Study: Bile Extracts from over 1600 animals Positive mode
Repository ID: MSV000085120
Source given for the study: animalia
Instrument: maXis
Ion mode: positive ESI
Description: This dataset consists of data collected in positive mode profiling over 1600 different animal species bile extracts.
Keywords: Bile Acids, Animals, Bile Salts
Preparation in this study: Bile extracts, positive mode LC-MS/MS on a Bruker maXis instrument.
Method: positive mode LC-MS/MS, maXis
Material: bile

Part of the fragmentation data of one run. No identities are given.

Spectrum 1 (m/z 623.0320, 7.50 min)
540.005[1000]
623.030[915]
477.986[440]
558.015[360]
393.969[310]
475.991[225]
455.988[218]
415.974[183]
413.981[178]
331.953[128]
541.008[125]
351.959[90]
289.940[84]
457.979[84]
269.930[77]
333.954[76]
287.954[68]
349.969[68]
291.938[62]
353.952[56]
557.915[54]
411.981[52]
477.924[51]
476.999[51]
125.990[50]
373.962[48]
478.998[47]
290.927[47]
495.998[46]
395.955[43]
478.962[43]
329.953[43]
394.965[41]

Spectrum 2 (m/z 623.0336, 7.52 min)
540.008[1000]
623.034[825]
477.993[359]
558.020[316]
475.988[261]
455.986[241]
393.968[173]
413.979[150]
541.016[110]
415.970[110]
351.953[105]
331.955[95]
290.928[74]
289.942[71]
457.991[68]
291.938[66]
373.964[65]
476.999[59]
329.956[57]
333.950[51]
287.949[46]
372.959[45]
395.955[44]
247.934[43]
391.970[42]
456.985[42]

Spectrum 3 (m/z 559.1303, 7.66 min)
559.127[1000]
264.274[60]
135.010[33]
299.061[30]
305.010[28]
301.058[26]
282.291[26]
146.045[24]
227.044[24]
265.271[23]
183.103[23]
109.092[23]
156.038[22]
272.997[22]

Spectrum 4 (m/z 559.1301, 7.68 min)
559.132[1000]
265.266[45]
264.271[31]
135.000[30]
283.038[23]
354.954[19]
372.936[19]

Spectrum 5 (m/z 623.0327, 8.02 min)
623.032[1000]
540.007[887]
477.989[443]
558.022[371]
393.966[214]
413.978[186]
415.976[162]
455.985[155]
475.990[154]
541.006[121]
331.952[99]
351.961[88]
457.992[84]
291.941[74]
457.966[70]
289.938[64]
373.970[63]
353.970[56]
292.926[53]
478.992[51]
540.963[49]
411.985[47]
336.943[46]
290.919[42]
287.933[42]
125.993[41]
352.948[39]
414.969[39]
311.948[38]
494.001[36]

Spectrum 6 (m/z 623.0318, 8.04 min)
540.006[1000]
623.028[872]
477.988[286]
558.018[259]
393.969[238]
475.994[213]
455.983[170]
415.968[139]
413.971[117]
541.005[115]
331.952[100]
291.943[88]
351.956[82]
353.948[82]
287.950[82]
329.946[75]
416.964[72]
308.933[65]
457.986[65]
333.958[59]
559.026[57]
290.929[52]
247.935[51]
371.964[50]
269.935[48]
311.949[48]
391.972[47]
354.941[44]
373.961[44]
307.953[43]
336.945[41]
289.937[40]

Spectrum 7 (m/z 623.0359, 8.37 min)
623.036[1000]
540.005[998]
558.016[435]
477.985[427]
393.973[337]
455.991[294]
475.996[250]
415.973[216]
331.954[166]
413.976[123]
351.951[118]
541.010[116]
478.987[111]
287.945[104]
289.933[102]
290.929[92]
349.968[90]
539.911[79]
269.938[76]
353.952[71]
352.935[70]
288.933[67]
226.948[66]
309.948[65]
416.961[63]
333.931[63]
559.024[62]
267.923[61]
204.963[61]
267.945[60]
200.941[60]
291.925[60]
292.917[57]
373.958[57]
457.967[57]
311.942[56]

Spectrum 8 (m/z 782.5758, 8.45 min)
184.071[1000]
146.983[252]
599.507[120]
200.952[116]
577.523[84]
185.074[60]
641.586[58]
653.463[55]
598.561[52]
443.275[51]
723.495[50]
601.436[50]
310.924[48]
600.507[44]
174.956[44]
226.945[42]
626.591[42]
135.003[40]
580.532[40]

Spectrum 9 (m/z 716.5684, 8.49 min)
264.267[1000]
184.072[517]
265.270[261]
252.266[219]
518.490[161]
282.277[85]
536.502[84]
519.497[70]
200.952[43]
520.486[41]

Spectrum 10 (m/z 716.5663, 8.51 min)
264.266[1000]
184.072[515]
252.267[258]
265.268[160]
282.277[125]
518.495[113]
536.499[60]
253.270[49]
518.452[46]
272.264[41]
283.282[40]

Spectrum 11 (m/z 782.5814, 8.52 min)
184.073[1000]
146.983[325]
599.505[151]
158.963[89]
226.950[80]
579.533[77]
601.499[74]
723.428[74]
378.825[72]
442.302[72]
641.593[67]
723.485[67]
252.868[66]
724.509[64]
378.923[61]
200.941[60]
725.519[60]
441.286[59]
310.893[53]
577.499[53]
599.573[53]
643.576[53]
598.567[51]
121.105[50]
135.001[50]
125.134[47]
370.894[45]
184.022[44]
124.999[42]
652.474[42]
105.057[42]
270.950[42]
722.576[41]

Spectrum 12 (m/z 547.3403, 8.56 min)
547.338[1000]
544.271[227]
216.921[170]
184.883[102]
545.289[97]
158.964[75]
545.266[69]
252.883[59]
245.015[54]
212.094[48]
226.956[46]

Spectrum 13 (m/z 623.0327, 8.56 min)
540.005[1000]
623.037[811]
477.982[362]
455.989[284]
558.014[245]
393.971[195]
475.986[144]
351.959[138]
415.968[129]
413.976[123]
331.946[115]
541.024[107]
226.950[87]
333.945[81]
216.920[64]
416.957[64]
269.938[61]
373.946[58]
540.970[57]
289.937[56]
291.947[56]
204.972[52]
168.002[51]
287.946[51]
353.964[50]
457.984[49]
292.927[47]
289.959[47]
411.967[47]
311.942[46]
391.966[46]
559.024[44]
329.963[44]
393.903[43]
267.934[42]
412.001[42]

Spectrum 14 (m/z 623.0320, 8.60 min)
540.002[1000]
623.032[745]
477.986[348]
558.016[223]
475.990[209]
455.988[181]
415.959[159]
226.949[148]
289.933[130]
393.968[130]
413.977[115]
351.961[104]
541.008[99]
204.971[98]
331.953[97]
353.954[91]
311.959[65]
290.934[63]
496.015[61]
478.971[58]
291.928[51]
216.924[49]
457.951[49]
329.965[48]
411.984[46]
289.995[45]
247.930[44]
105.986[43]
218.914[43]
349.965[43]
333.946[43]
391.974[42]

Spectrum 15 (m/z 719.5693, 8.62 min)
184.073[1000]
264.264[91]
185.073[68]
200.951[59]
310.912[50]
244.981[45]

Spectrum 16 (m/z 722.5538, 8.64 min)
722.552[1000]
184.073[290]
200.951[28]
185.074[18]
184.015[15]
542.477[14]
270.973[13]
203.050[13]
135.001[13]
226.954[12]

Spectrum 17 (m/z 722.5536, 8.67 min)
722.551[1000]
184.072[351]
200.954[40]
226.949[30]
135.003[20]
244.978[19]
185.082[19]
242.936[18]

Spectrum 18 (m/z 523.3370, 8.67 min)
523.335[1000]
184.889[138]
252.882[85]
243.109[52]
135.004[51]
401.296[51]
147.990[39]
190.925[38]
218.923[38]
468.254[35]
225.044[29]

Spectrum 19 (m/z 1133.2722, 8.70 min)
1133.280[1000]
226.949[780]
725.573[251]
429.066[143]
726.524[141]
158.965[133]
270.978[125]
135.004[121]
299.059[110]
200.959[99]
722.568[96]
359.032[94]
776.594[92]
794.783[92]
524.837[90]
723.559[89]
666.495[86]
355.062[84]
239.091[83]
759.519[83]
608.880[82]
667.525[82]
728.764[78]
326.886[76]
518.831[76]
590.839[71]
243.984[70]
446.836[70]
777.583[69]
666.652[68]
346.803[67]
753.510[67]
365.036[66]
660.823[66]
692.779[66]
529.699[65]

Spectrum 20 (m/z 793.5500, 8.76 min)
666.485[1000]
542.491[825]
184.072[775]
725.548[633]
726.569[358]
543.488[348]
667.484[342]
146.985[168]
668.479[110]
605.552[107]
606.547[88]
185.075[86]
226.955[85]
722.550[61]
544.506[58]
158.962[57]
725.413[57]
200.953[56]
727.569[56]
542.375[54]
520.495[51]
216.928[49]
320.861[47]
186.079[46]
725.200[43]
502.490[43]
218.919[41]
544.466[41]

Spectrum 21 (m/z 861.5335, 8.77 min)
725.559[1000]
666.483[934]
542.489[655]
667.483[364]
726.558[345]
146.983[207]
543.490[205]
226.950[146]
200.953[141]
216.920[126]
727.575[91]
725.423[88]
544.503[86]
158.967[79]
226.929[75]
542.372[58]
326.889[56]
668.502[56]
677.513[56]
134.998[52]
206.035[52]
502.492[52]
464.880[51]
294.937[49]
146.957[46]
158.952[44]
336.911[43]

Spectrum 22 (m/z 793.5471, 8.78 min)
666.483[1000]
542.487[740]
725.553[698]
184.072[536]
667.487[400]
543.493[318]
726.563[304]
146.983[140]
668.490[113]
226.953[92]
185.077[88]
544.490[81]
605.550[78]
727.561[71]
200.953[63]
666.335[62]
502.494[50]
158.964[48]
186.080[47]
164.990[43]

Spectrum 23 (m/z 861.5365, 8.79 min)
725.561[1000]
666.486[924]
542.490[752]
726.551[464]
667.487[425]
543.501[254]
146.979[188]
226.948[159]
725.479[154]
200.949[126]
726.484[96]
668.505[82]
668.471[74]
727.565[71]
727.483[55]
336.919[53]
542.405[52]
544.475[52]
216.914[49]
320.871[49]
464.942[43]
164.994[42]
352.920[40]
270.974[40]

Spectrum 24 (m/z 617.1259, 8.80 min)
617.121[1000]
158.961[90]
206.893[82]
216.925[76]
218.917[69]
287.025[65]
352.913[64]
226.959[58]
615.549[56]
163.000[55]
284.812[55]
540.010[54]

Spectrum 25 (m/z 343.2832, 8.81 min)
184.074[1000]
264.271[754]
264.235[212]
341.354[190]
265.263[177]
185.077[143]
125.001[89]
184.012[82]
194.190[81]
244.196[73]
301.138[72]
107.972[61]
140.969[56]
99.079[55]
136.122[55]
256.251[54]
306.221[54]

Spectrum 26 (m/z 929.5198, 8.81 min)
725.556[1000]
666.475[639]
726.565[548]
667.487[347]
542.496[316]
543.482[154]
226.954[126]
727.554[106]
666.390[88]
668.472[73]
726.452[64]
725.422[60]
146.984[59]
544.490[59]
668.383[57]
524.833[52]
728.557[48]
666.287[47]
135.004[43]
666.325[43]
310.932[42]

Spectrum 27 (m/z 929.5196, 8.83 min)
725.558[1000]
666.474[521]
726.559[483]
542.489[446]
667.483[303]
727.562[188]
226.951[168]
543.492[161]
216.922[115]
146.980[94]
485.361[74]
336.927[72]
668.506[64]
666.320[54]
725.390[47]
430.918[46]
544.493[45]
158.971[44]
352.896[44]
668.459[43]
793.533[41]

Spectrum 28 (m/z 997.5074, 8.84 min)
725.556[1000]
666.483[483]
726.560[393]
542.496[219]
667.489[163]
226.950[153]
725.456[129]
666.366[128]
727.568[112]
543.503[105]
542.441[102]
668.497[81]
216.917[80]
336.917[69]
146.982[67]
184.076[51]
294.936[50]
326.903[48]
158.966[46]
726.389[43]
650.864[41]

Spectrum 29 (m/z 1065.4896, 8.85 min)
725.552[1000]
184.074[757]
726.562[555]
666.481[455]
667.495[237]
542.487[194]
727.566[149]
226.956[135]
184.046[132]
703.574[104]
668.489[73]
216.924[72]
104.109[70]
704.573[69]
362.924[65]
666.360[63]
146.981[61]
186.076[57]
543.496[56]
666.398[56]
793.534[52]
446.903[51]
200.945[51]
794.550[50]
556.864[49]
660.821[47]
185.080[46]
516.910[44]
792.976[41]
385.876[40]
162.047[40]

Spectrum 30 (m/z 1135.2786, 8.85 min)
725.562[1000]
1133.272[409]
726.559[392]
1135.270[376]
666.476[342]
226.950[142]
727.564[121]
667.481[95]
158.968[93]
543.508[92]
184.061[87]
357.054[87]
488.908[54]
835.661[53]
104.108[52]
728.540[50]
542.497[50]
725.366[49]
684.631[44]
294.927[43]
141.075[41]
835.379[41]
964.798[41]

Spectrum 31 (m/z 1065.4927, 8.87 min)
725.551[1000]
184.073[503]
726.558[479]
725.476[211]
666.484[155]
727.567[150]
226.947[132]
793.550[120]
703.559[103]
725.421[87]
270.979[72]
198.088[67]
726.465[65]
794.562[60]
704.591[60]
704.546[51]
726.793[50]
794.510[50]
158.969[45]
666.399[43]
725.344[42]
667.440[42]
728.576[40]

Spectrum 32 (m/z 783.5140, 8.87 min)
184.073[1000]
725.559[354]
542.487[319]
666.462[250]
146.981[186]
667.481[116]
543.502[110]
726.564[109]
542.434[106]
726.522[105]
226.950[100]
446.908[71]
158.966[61]
174.949[47]
577.531[47]
200.946[46]
544.503[43]
725.461[42]
310.918[41]
668.491[40]

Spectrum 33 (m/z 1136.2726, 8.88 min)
725.549[1000]
726.545[399]
1134.272[347]
1133.280[336]
666.476[314]
1136.273[281]
667.480[180]
226.952[172]
1134.155[102]
543.494[97]
727.568[82]
542.487[75]
1134.104[67]
668.482[66]
1133.171[66]
793.513[65]
146.982[63]
556.858[48]
158.969[46]
726.397[46]
850.677[46]
918.634[42]
1133.108[40]

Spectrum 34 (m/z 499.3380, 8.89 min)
499.333[1000]
158.965[387]
226.946[190]
184.888[99]
496.551[49]
158.903[44]
159.961[37]

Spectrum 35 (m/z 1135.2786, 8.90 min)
725.555[1000]
726.561[612]
1135.271[605]
1133.289[430]
666.456[226]
666.488[210]
226.954[203]
667.483[141]
727.550[132]
726.485[125]
1133.130[100]
542.475[85]
200.956[75]
793.561[62]
430.922[48]
668.494[48]
666.374[46]
728.582[46]
514.799[45]
179.029[43]
184.064[41]
300.067[41]
667.377[40]

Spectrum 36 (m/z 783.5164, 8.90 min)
184.073[1000]
725.565[364]
666.476[330]
542.492[314]
146.982[200]
543.490[118]
667.484[112]
226.942[101]
726.565[92]
200.951[88]
378.918[64]
726.532[63]
310.923[48]
666.326[43]
727.563[43]

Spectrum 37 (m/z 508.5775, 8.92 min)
508.580[1000]
264.266[82]
265.267[56]
284.312[44]
283.264[38]
236.235[31]
285.328[29]
256.302[26]
149.005[21]
184.894[19]
130.046[19]
282.270[18]

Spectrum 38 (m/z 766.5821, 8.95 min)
766.578[1000]
226.949[344]
184.070[234]
666.486[155]
542.496[97]
158.962[96]
146.978[88]
200.955[85]
627.562[57]
336.913[57]
725.569[55]
543.489[54]
216.932[52]
368.875[48]
135.005[39]
667.442[36]
542.408[35]
294.931[34]
200.929[33]
244.980[33]
270.969[32]

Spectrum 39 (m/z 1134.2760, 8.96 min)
725.553[1000]
726.559[455]
1134.264[452]
666.481[267]
667.493[211]
726.500[156]
727.563[154]
226.950[140]
299.058[85]
725.387[74]
666.414[73]
542.487[67]
430.899[61]
793.560[54]
794.549[54]
355.061[52]
624.877[51]
998.488[50]
429.084[47]
158.960[47]
861.567[46]
543.510[44]
784.390[41]

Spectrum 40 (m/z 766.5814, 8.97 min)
766.575[1000]
226.947[307]
184.072[204]
542.485[140]
200.952[79]
146.980[69]
666.488[58]
709.493[55]
627.525[50]
216.922[45]
725.552[43]
158.965[40]
751.484[37]
542.419[37]
244.994[36]
106.952[34]
493.295[34]
543.472[34]
270.972[33]
216.860[33]
589.487[32]
326.899[32]
394.150[31]
